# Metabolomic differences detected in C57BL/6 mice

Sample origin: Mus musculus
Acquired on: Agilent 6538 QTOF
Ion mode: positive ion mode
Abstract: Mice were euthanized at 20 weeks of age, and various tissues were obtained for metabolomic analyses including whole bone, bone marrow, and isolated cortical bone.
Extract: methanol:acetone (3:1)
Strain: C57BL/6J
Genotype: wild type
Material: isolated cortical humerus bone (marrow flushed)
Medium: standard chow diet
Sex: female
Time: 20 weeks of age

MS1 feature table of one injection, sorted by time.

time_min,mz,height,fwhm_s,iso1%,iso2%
2.09,344.926,3.0e3,15,-,-
2.09,151.121,2.9e3,18,-,-
2.09,338.983,2.8e3,27,-,-
2.09,618.939,2.2e3,10,-,-
2.09,518.310,1.9e3,8,-,-
2.09,596.954,1.8e3,8,-,-
2.09,391.188,1.7e3,10,-,-
2.09,762.876,1.6e3,8,-,-
2.12,242.283,8.7e3,10,-,-
2.12,929.614,4.5e3,18,36,-
2.12,439.149,4.1e3,16,-,-
2.12,558.918,4.0e3,12,-,-
2.12,270.311,3.7e3,26,-,-
2.12,474.934,2.7e3,11,-,-
2.12,694.888,2.6e3,7,-,-
2.12,183.010,2.4e3,29,-,-
2.12,377.207,2.2e3,19,-,-
2.12,325.237,2.1e3,40,-,-
2.12,311.119,1.9e3,14,-,-
2.12,494.311,1.5e3,10,-,-
2.14,358.222,8.3e3,30,-,-
2.14,430.908,8.1e3,14,-,-
2.14,166.128,7.0e3,25,-,-
2.14,294.932,4.9e3,31,-,-
2.14,490.930,4.5e3,11,-,-
2.14,228.265,4.2e3,20,-,-
2.14,400.334,3.8e3,37,-,-
2.14,498.891,3.7e3,18,-,-
2.14,560.497,3.4e3,7,-,-
2.14,991.574,2.8e3,10,-,-
2.14,702.850,2.7e3,10,-,-
2.14,949.539,2.5e3,14,62,-
2.14,890.873,2.4e3,12,-,-
2.14,770.841,2.2e3,10,-,-
2.14,838.824,2.1e3,10,-,-
2.14,608.866,1.7e3,10,-,-
2.14,610.910,1.6e3,12,-,-
2.14,126.973,1.5e3,37,-,-
2.16,362.924,7.1e3,14,-,-
2.16,523.262,4.6e3,14,-,-
